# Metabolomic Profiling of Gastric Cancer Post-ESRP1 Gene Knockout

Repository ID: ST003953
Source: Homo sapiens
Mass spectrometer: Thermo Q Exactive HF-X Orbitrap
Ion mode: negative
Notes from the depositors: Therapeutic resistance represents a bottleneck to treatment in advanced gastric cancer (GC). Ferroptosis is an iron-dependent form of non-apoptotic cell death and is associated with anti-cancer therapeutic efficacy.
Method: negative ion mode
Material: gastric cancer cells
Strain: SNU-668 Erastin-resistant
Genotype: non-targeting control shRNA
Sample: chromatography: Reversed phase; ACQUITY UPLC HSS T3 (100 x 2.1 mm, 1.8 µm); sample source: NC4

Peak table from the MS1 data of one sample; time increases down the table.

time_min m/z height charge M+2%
7.26 245.893 6.3e5 - -
7.26 218.874 6.3e5 - -
7.26 536.576 6.2e5 - -
7.26 248.921 5.6e5 - -
7.26 521.610 5.4e5 - -
7.26 559.601 5.3e5 - -
7.26 478.618 5.1e5 - -
7.26 550.553 4.9e5 - -
7.26 447.678 4.5e5 - -
7.26 431.704 4.3e5 - -
7.26 489.663 4.3e5 - -
7.26 215.868 4.1e5 - -
7.26 173.925 3.9e5 - -
7.26 302.835 3.9e5 - -
7.26 337.796 3.8e5 - -
7.26 633.534 3.7e5 - -
7.26 170.870 3.5e5 - -
7.26 197.817 3.3e5 - -
7.26 414.668 3.1e5 - -
7.26 456.653 2.9e5 - -
7.26 244.876 2.9e5 - -
7.27 152.883 3.0e6 - -
7.27 309.797 2.8e6 - -
7.27 165.894 1.9e6 - -
7.27 313.791 1.7e6 - -
7.27 610.509 6.3e5 - -
7.27 579.569 5.8e5 - -
7.27 319.825 5.6e5 - -
7.27 577.572 5.6e5 - -
7.27 324.762 5.5e5 - -
7.27 545.624 5.5e5 - -
7.27 635.531 5.3e5 - -
7.27 505.637 5.3e5 - -
7.27 346.727 4.8e5 - -
7.27 181.899 4.4e5 - -
7.27 535.588 4.3e5 - -
7.27 310.777 4.0e5 - -
7.27 463.652 3.7e5 - -
7.27 389.720 3.6e5 - -
7.27 379.781 3.3e5 - -
7.27 662.550 3.2e5 - -
7.27 555.680 3.1e5 - -
7.27 538.573 3.0e5 - -
7.27 210.842 1.6e6 - -
7.27 325.770 1.6e6 - -
7.27 385.726 1.1e6 - -
7.27 154.880 1.1e6 - -
7.27 501.643 8.6e5 - -
7.27 259.927 7.0e5 - -
7.27 519.614 6.2e5 - -
7.27 304.743 5.7e5 - -
7.27 398.768 5.5e5 - -
7.27 468.706 5.3e5 - -
7.27 187.934 5.1e5 - -
7.27 608.512 4.6e5 - -
7.27 414.742 4.6e5 - -
7.27 164.897 4.5e5 - -
7.27 552.550 4.4e5 - -
7.27 191.854 3.8e5 - -
7.27 185.865 3.8e5 - -
7.27 436.634 3.7e5 - -
7.27 221.902 3.5e5 - -
7.27 515.619 3.5e5 - -
7.27 159.878 3.3e5 - -
7.27 216.880 3.2e5 - -
7.27 370.760 3.2e5 - -
7.27 590.541 3.2e5 - -
7.27 143.864 3.1e5 - -
7.27 626.483 3.0e5 - -
7.27 508.569 2.9e5 - -
7.28 135.894 3.6e6 - -
7.28 284.775 3.5e6 - -
7.28 118.930 2.8e6 - -
7.28 282.778 2.1e6 - -
7.28 300.749 2.1e6 - -
7.28 251.838 1.7e6 - -
7.28 302.746 1.5e6 - -
7.28 226.816 1.4e6 - -
7.28 112.895 1.3e6 - -
7.28 166.860 1.1e6 - -
7.28 358.707 9.2e5 - -
7.28 360.704 9.1e5 - -
7.28 269.809 8.2e5 - -
7.28 460.647 8.1e5 - -
7.28 503.640 7.8e5 - -
7.28 492.595 7.6e5 - -
7.28 461.655 7.1e5 - -
7.28 476.621 7.0e5 - -
7.28 383.729 6.9e5 - -
7.28 119.971 6.6e5 - -
7.28 280.854 6.2e5 - -
7.28 472.700 6.2e5 - -
7.28 474.624 6.2e5 - -
7.28 459.658 6.0e5 - -
7.28 81.977 5.8e5 - -
7.28 356.710 5.5e5 - -
7.28 345.739 5.5e5 - -
7.28 486.677 5.4e5 - -
7.28 432.639 5.2e5 - -
7.28 376.678 5.1e5 - -
